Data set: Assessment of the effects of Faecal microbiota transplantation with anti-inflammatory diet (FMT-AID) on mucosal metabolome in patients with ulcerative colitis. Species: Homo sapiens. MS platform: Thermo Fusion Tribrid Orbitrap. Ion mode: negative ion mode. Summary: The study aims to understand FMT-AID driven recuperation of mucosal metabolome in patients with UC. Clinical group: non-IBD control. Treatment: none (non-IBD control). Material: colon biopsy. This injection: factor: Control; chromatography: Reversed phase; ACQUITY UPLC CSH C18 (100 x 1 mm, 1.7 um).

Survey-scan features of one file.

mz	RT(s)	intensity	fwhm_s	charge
210.951	79	2.0e4	14	-
310.979	81	1.6e4	18	-
195.781	81	1.3e4	18	-
151.874	81	9.9e3	12	-
188.866	82	1.2e4	32	-
166.975	84	2.9e4	58	-
268.870	84	2.3e4	39	-
216.919	84	2.1e4	30	-
126.905	84	1.7e4	41	-
169.834	84	1.2e4	35	-
314.897	84	1.2e4	11	-
445.888	84	1.1e4	11	-
258.976	84	1.1e4	11	-
295.853	84	1.1e4	9	-
218.896	84	9.2e3	18	-
314.906	86	9.3e4	16	-
198.918	86	4.0e4	46	-
412.882	86	3.7e4	11	-
435.090	86	3.2e4	16	-
216.899	86	2.5e4	42	-
336.888	86	2.3e4	12	-
259.031	86	2.2e4	25	-
377.084	86	2.1e4	12	-
181.947	86	1.5e4	23	-
330.871	86	1.5e4	14	-
161.914	86	1.4e4	23	-
372.994	86	1.3e4	18	-
514.914	86	1.1e4	9	-
194.901	86	1.1e4	11	-
271.023	86	9.6e3	39	-
186.866	86	9.0e3	16	-
378.982	88	6.0e4	46	-
453.100	88	4.1e4	14	-
159.965	88	4.0e4	28	-
439.016	88	3.5e4	11	-
231.863	88	2.3e4	23	-
241.892	88	2.2e4	19	-
398.999	88	1.7e4	14	-
283.835	88	1.4e4	12	-
274.887	88	1.4e4	28	-
172.986	88	1.3e4	12	-
448.086	88	1.1e4	11	-
164.957	89	6.8e4	21	-
404.054	89	6.1e4	21	-
239.913	89	2.9e4	18	-
278.899	89	1.5e4	23	-
145.014	89	1.5e4	69	-
460.998	89	1.4e4	11	-
257.007	89	1.4e4	16	-
337.890	89	1.4e4	18	-
245.007	89	1.1e4	7	-
341.031	91	9.1e4	18	-
503.092	91	8.3e4	14	1
208.983	91	8.2e4	18	-
89.025	91	6.7e4	7	-
201.038	91	4.2e4	9	-
323.048	91	4.0e4	23	-
89.026	91	2.6e4	12	-
613.141	91	1.9e4	25	-
270.954	91	1.6e4	23	-
444.033	91	1.4e4	11	-
225.915	91	1.4e4	7	-
342.988	91	1.3e4	9	-
582.075	91	1.3e4	12	-
426.036	91	1.2e4	21	-
214.893	91	1.2e4	7	-
347.911	91	1.2e4	11	-
157.012	93	8.1e4	12	-
443.108	93	5.3e4	16	-
218.982	93	4.8e4	12	-
89.034	93	3.7e4	18	-
233.947	93	3.6e4	12	-
328.059	93	2.4e4	21	-
96.972	93	2.3e4	28	-
280.036	93	1.9e4	18	-
403.904	93	1.8e4	11	-
261.073	93	1.5e4	12	-
311.015	93	1.5e4	9	-
473.082	93	1.5e4	12	-
566.116	93	1.2e4	7	-
325.045	95	9.4e4	18	1
360.998	95	6.5e4	16	-
327.010	95	2.6e4	19	-
311.050	95	2.2e4	14	-
355.055	95	2.1e4	16	-
319.079	95	1.8e4	16	-
279.048	95	1.6e4	16	-
405.901	95	1.5e4	11	-
413.061	95	1.4e4	11	-
110.025	95	1.2e4	14	-
369.925	95	1.2e4	11	-
301.021	97	1.6e4	11	-
377.956	97	1.6e4	18	-
375.105	97	1.5e4	9	-
200.056	97	1.2e4	12	-
387.985	97	1.1e4	7	-
96.972	97	9.4e3	9	-
241.048	97	7.8e3	28	-
346.056	98	1.1e5	19	1
266.989	98	6.9e4	18	-
222.830	98	2.9e4	27	-
224.827	98	2.5e4	34	-
199.007	98	2.3e4	14	-
297.000	98	2.0e4	44	-
318.077	98	1.7e4	27	-
522.054	98	1.5e4	19	-
232.000	98	1.1e4	9	-
411.091	98	9.7e3	9	-
232.859	98	9.7e3	18	-
148.962	98	8.0e3	7	-
217.083	100	2.6e4	14	-
199.022	100	2.4e4	14	-
297.919	100	2.2e4	30	-
420.992	100	2.1e4	12	-
179.842	100	2.1e4	16	-
325.863	100	1.7e4	18	-
286.971	100	1.7e4	18	-
328.959	100	1.2e4	11	-
289.887	100	1.2e4	11	-
400.014	100	1.1e4	9	-
358.008	100	9.4e3	14	-
283.979	100	9.1e3	9	-
226.824	100	9.0e3	12	-
332.976	100	8.0e3	12	-
293.874	102	4.9e4	14	-
367.030	102	4.4e4	11	-
197.803	102	3.7e4	9	-
188.994	102	3.2e4	18	-
323.866	102	2.8e4	16	-
195.806	102	2.8e4	12	-
198.996	102	2.7e4	16	-
266.947	102	2.5e4	11	-
224.980	102	2.4e4	12	-
87.045	102	2.2e4	18	-
335.050	102	2.1e4	7	-
248.054	102	2.1e4	12	-
135.049	102	2.0e4	14	-
380.004	102	1.7e4	19	-
318.951	102	1.6e4	18	-
361.840	102	1.6e4	16	-
199.800	102	1.6e4	19	-
197.032	102	1.5e4	11	-
244.094	102	1.3e4	12	-
265.929	102	1.3e4	16	-
264.989	102	1.3e4	18	-
140.930	102	1.2e4	25	-
276.021	102	1.0e4	55	-
199.836	102	1.0e4	16	-
190.991	102	1.0e4	11	-
213.017	102	9.8e3	16	-
181.918	102	9.2e3	25	-
166.013	102	8.4e3	7	-
200.904	102	8.1e3	9	-
258.957	104	5.5e4	18	-
113.024	104	5.4e4	46	-
291.877	104	5.0e4	16	-
180.067	104	3.9e4	12	-
138.933	104	3.7e4	18	-
287.890	104	3.4e4	18	-
255.900	104	3.3e4	16	-
238.025	104	2.9e4	11	-
135.028	104	2.6e4	9	-
257.897	104	2.3e4	12	-
197.838	104	2.2e4	27	-
195.841	104	1.9e4	21	-
302.966	104	1.7e4	14	-
295.871	104	1.7e4	12	-
314.919	104	1.3e4	14	-
169.009	104	1.1e4	7	-
260.993	104	8.7e3	12	-
226.950	104	8.6e3	11	-
300.026	104	8.3e3	11	-
250.964	104	8.3e3	9	-
196.811	105	9.1e4	34	1
164.836	105	4.1e4	30	-
135.035	105	3.0e4	16	-
164.839	105	2.5e4	9	-
195.780	105	2.3e4	21	-
318.931	105	1.7e4	14	-
199.008	105	1.5e4	12	-
199.773	105	1.4e4	20	-
158.893	105	1.2e4	21	-
271.827	105	9.4e3	16	-
316.916	105	8.3e3	9	-
80.966	105	8.0e3	9	-
240.023	105	7.8e3	7	-
92.025	107	4.4e4	16	-
135.034	107	3.4e4	16	-
234.957	107	3.0e4	11	-
135.013	107	2.9e4	14	-
197.777	107	2.8e4	23	-
217.013	107	1.6e4	14	-
168.944	107	1.6e4	18	-
199.810	107	1.6e4	41	-
195.818	107	1.2e4	25	-
178.879	107	7.5e3	11	-
286.925	109	6.9e4	12	-
136.028	109	6.3e4	16	-
288.923	109	6.1e4	14	-
181.037	109	4.9e4	18	-
